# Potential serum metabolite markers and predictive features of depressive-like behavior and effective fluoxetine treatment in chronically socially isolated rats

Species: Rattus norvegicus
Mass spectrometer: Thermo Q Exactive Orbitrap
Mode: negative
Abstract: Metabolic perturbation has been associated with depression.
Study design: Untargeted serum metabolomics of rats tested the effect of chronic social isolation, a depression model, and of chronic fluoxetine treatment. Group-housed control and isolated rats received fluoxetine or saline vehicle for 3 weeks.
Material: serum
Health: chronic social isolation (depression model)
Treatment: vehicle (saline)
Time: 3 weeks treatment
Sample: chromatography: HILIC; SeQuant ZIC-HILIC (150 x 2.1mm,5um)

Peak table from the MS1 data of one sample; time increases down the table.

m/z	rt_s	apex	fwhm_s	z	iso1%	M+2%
178.8160	1584	7.8e3	241	-	-	-
61.9882	1587	5.6e5	13	-	-	-
165.0202	1587	8.1e3	99	-	-	-
75.0090	1590	2.7e5	46	-	-	-
137.0256	1590	5.1e4	33	-	-	-
187.8431	1590	7.7e3	26	-	-	-
206.7896	1594	9.2e3	100	-	-	-
171.9479	1597	1.8e4	123	-	-	-
172.9586	1597	1.6e4	40	-	-	-
208.9351	1597	9.7e3	63	-	-	-
116.9085	1600	1.3e5	147	-	-	-
174.8299	1600	1.8e4	43	-	-	-
91.0293	1607	1.8e5	76	-	-	-
337.0127	1607	1.2e4	46	-	-	-
148.9712	1607	9.8e3	36	-	-	-
128.9343	1610	1.7e5	23	-	-	-
148.9811	1610	2.0e4	292	-	-	-
235.9539	1610	9.5e3	69	-	-	-
103.0412	1614	2.9e5	43	-	-	-
86.0002	1614	2.4e5	30	-	-	-
89.0029	1614	5.2e4	63	-	-	-
89.0342	1614	3.9e4	63	-	-	-
269.0253	1614	1.4e4	136	-	-	-
132.8691	1617	3.1e5	167	-	-	-
157.8843	1617	1.6e4	127	-	-	-
282.9577	1617	9.4e3	50	-	-	-
66.0097	1620	7.7e4	43	-	-	-
89.0162	1620	3.2e4	50	-	-	-
160.8513	1620	1.1e4	26	-	-	-
89.0479	1624	5.1e4	37	-	-	-
128.9343	1627	1.5e5	13	-	-	-
158.8477	1627	1.2e5	183	-	-	-
129.0207	1627	2.0e4	73	-	-	-
165.8375	1627	1.5e4	133	-	-	-
77.0156	1627	8.5e3	43	-	-	-
161.8768	1630	1.4e5	127	-	-	-
166.8341	1630	5.8e4	133	-	-	-
146.9842	1630	5.7e4	416	-	-	-
89.0034	1630	3.6e4	20	-	-	-
214.9710	1630	9.4e3	169	-	-	-
75.0091	1634	2.3e5	13	-	-	-
89.0352	1634	3.2e4	33	-	-	-
89.0471	1637	5.6e4	27	-	-	-
112.9903	1637	1.1e4	66	-	-	-
89.0068	1637	8.6e3	97	-	-	-
215.0104	1637	7.2e3	221	-	-	-
129.0571	1640	3.2e5	26	-	-	-
141.8691	1640	3.0e5	66	-	-	-
159.8797	1640	2.2e5	127	-	-	-
66.0097	1640	7.7e4	20	-	-	-
161.8435	1640	4.8e4	143	-	-	-
140.9873	1640	3.2e4	202	-	-	-
164.8370	1643	5.5e5	166	-	-	-
188.8623	1643	3.2e4	120	-	-	-
163.8739	1643	2.6e4	123	-	-	-
162.8472	1643	1.4e4	110	-	-	-
160.8501	1643	1.2e4	123	-	-	-
186.8649	1643	1.0e4	181	-	-	-
137.0256	1647	4.5e4	20	-	-	-
317.8301	1647	1.3e4	56	-	-	-
204.7920	1647	7.2e3	96	-	-	-
89.0223	1650	1.8e5	40	-	-	-
149.9981	1650	7.9e3	106	-	-	-
187.8714	1650	7.4e3	76	-	-	-
126.9372	1653	2.8e5	60	-	-	-
86.0002	1653	2.6e5	77	-	-	-
185.8664	1653	7.4e4	140	-	-	-
89.0473	1653	5.4e4	67	-	-	-
186.8984	1653	2.1e4	107	-	-	-
142.8696	1653	1.1e4	100	-	-	-
75.0090	1657	2.4e5	64	-	-	-
183.8988	1657	1.3e4	147	-	-	-
139.9043	1657	8.3e3	43	-	-	-
265.8509	1657	7.9e3	50	-	-	-
129.0570	1660	2.8e5	54	-	-	-
75.0089	1660	2.3e5	10	-	-	-
128.9343	1660	1.8e5	30	-	-	-
66.0097	1660	1.0e5	30	-	-	-
89.0483	1660	3.6e4	23	-	-	-
315.8331	1660	1.7e4	70	-	-	-
215.8866	1660	1.2e4	54	-	-	-
118.9054	1663	1.2e5	100	-	-	-
89.0016	1663	2.9e4	36	-	-	-
207.8373	1663	1.9e4	87	-	-	-
89.0400	1663	1.4e4	50	-	-	-
221.8428	1667	4.8e4	88	-	-	-
137.0256	1667	4.3e4	20	-	-	-
260.8158	1667	1.2e4	87	-	-	-
185.8965	1667	9.6e3	70	-	-	-
141.8692	1670	3.5e5	50	-	-	-
143.8662	1670	2.1e5	120	-	-	-
219.8458	1670	7.0e4	94	-	-	-
145.8633	1670	3.1e4	124	-	-	-
212.8852	1670	1.3e4	97	-	-	-
146.9398	1673	6.9e4	44	-	-	-
168.8879	1673	2.0e4	87	-	-	-
188.8954	1673	1.0e4	97	-	-	-
160.8516	1673	8.3e3	44	-	-	-
61.9883	1680	5.1e5	13	-	-	-
129.0207	1680	1.9e4	195	-	-	-
257.8193	1683	4.7e5	91	-	-	-
255.8223	1683	4.6e5	97	-	-	-
103.0411	1683	2.2e5	64	-	-	-
259.8160	1683	1.4e5	101	-	-	-
66.0097	1683	9.0e4	20	-	-	-
178.8813	1683	8.9e4	121	-	-	-
71.0139	1683	6.4e4	30	-	-	-
138.0320	1683	3.8e4	232	-	-	-
256.8220	1683	3.0e4	104	-	-	-
253.8269	1683	2.7e4	94	-	-	-
261.8130	1683	2.1e4	94	-	-	-
213.8899	1683	1.8e4	111	-	-	-
89.0360	1683	1.5e4	17	-	-	-
223.8398	1683	1.1e4	80	-	-	-
91.0292	1687	1.4e5	20	-	-	-
127.8715	1687	3.2e4	121	-	-	-
205.8403	1687	1.9e4	90	-	-	-
226.8245	1687	8.5e3	24	-	-	-
258.8189	1690	3.4e4	94	-	-	-
92.0351	1694	4.0e5	64	-	-	-
126.9372	1694	2.2e5	13	-	-	-
214.8806	1694	1.9e5	110	-	-	-
128.9343	1694	1.5e5	20	-	-	-
122.8955	1694	8.3e4	104	-	-	-
216.8771	1694	6.1e4	103	-	-	-
125.8744	1694	4.7e4	117	-	-	-
137.0257	1694	4.0e4	95	-	-	-
139.8740	1694	2.6e4	87	-	-	-
126.0209	1694	2.6e4	31	-	-	-
124.8924	1694	2.6e4	67	-	-	-
222.8303	1694	2.4e4	94	-	-	-
198.8090	1694	2.3e4	24	-	-	-
224.8275	1694	2.1e4	77	-	-	-
241.8992	1694	1.9e4	94	-	-	-
186.9153	1694	1.4e4	91	-	-	-
90.0105	1694	7.6e3	91	-	-	-
180.8797	1697	3.0e4	124	-	-	-
137.9063	1697	1.5e4	141	-	-	-
165.9068	1697	1.5e4	174	-	-	-
89.0345	1700	2.6e4	31	-	-	-
207.9191	1700	9.9e3	124	-	-	-
89.0434	1700	8.6e3	31	-	-	-
149.9979	1700	8.5e3	30	-	-	-
126.9372	1710	2.2e5	14	-	-	-
89.0029	1710	4.9e4	41	-	-	-
89.0153	1710	4.1e4	17	-	-	-
86.0002	1714	2.6e5	31	-	-	-
129.0571	1714	2.2e5	85	-	-	-
119.9483	1714	1.4e5	97	-	-	-
91.0292	1714	1.4e5	31	-	-	-
66.0097	1714	1.0e5	24	-	-	-
193.8161	1714	4.0e4	98	-	-	-
89.0410	1714	8.3e3	37	-	-	-
325.7325	1714	7.9e3	81	-	-	-
199.8057	1717	4.3e5	95	1	2	19
128.9343	1717	1.6e5	105	-	-	-
89.0019	1717	3.8e4	27	-	-	-
138.0320	1717	3.6e4	31	-	-	-
323.7354	1717	1.0e4	58	-	-	-
203.7996	1717	9.2e3	95	-	-	-
89.0162	1721	2.2e4	20	-	-	-
119.9483	1724	1.7e5	14	-	-	-
115.0414	1724	4.7e4	109	-	-	-
243.8993	1724	3.6e4	105	-	-	-
245.8947	1724	1.8e4	74	-	-	-
218.8767	1724	1.1e4	81	-	-	-
159.8461	1724	1.1e4	105	-	-	-
116.9085	1728	1.4e5	20	-	-	-
118.9054	1728	1.3e5	27	-	-	-
86.0001	1738	2.5e5	10	-	-	-
126.9372	1738	2.3e5	65	-	-	-
119.9483	1738	1.9e5	30	-	-	-
66.0097	1738	9.5e4	17	-	-	-
101.0254	1738	9.0e4	102	-	-	-
138.0320	1738	3.8e4	44	-	-	-
120.9025	1741	4.5e4	174	-	-	-
75.0090	1748	1.6e5	20	-	-	-
86.0002	1751	2.3e5	41	-	-	-
90.0283	1755	5.1e5	13	-	-	-
87.0094	1755	4.7e5	34	-	-	-
75.0090	1755	1.3e5	10	-	-	-
216.8810	1755	1.0e4	99	-	-	-
91.0043	1768	5.6e5	20	-	-	-
116.9085	1768	1.5e5	34	-	-	-
86.0002	1771	2.5e5	24	-	-	-
75.0090	1771	1.3e5	17	-	-	-
66.0097	1771	8.4e4	34	-	-	-
75.0089	1782	1.5e5	17	-	-	-
89.0029	1782	3.2e4	68	-	-	-
137.0257	1782	2.9e4	27	-	-	-
103.0411	1785	1.2e5	68	-	-	-
87.0094	1788	4.7e5	20	-	-	-
66.0097	1788	8.2e4	17	-	-	-
138.0320	1788	3.7e4	31	-	-	-
230.9971	1788	1.6e4	251	-	-	-
89.0339	1792	1.7e4	75	-	-	-
330.9189	1792	8.8e3	27	-	-	-
132.8691	1795	1.3e5	24	-	-	-
115.9221	1795	8.1e4	58	-	-	-
89.0474	1795	2.8e4	54	-	-	-
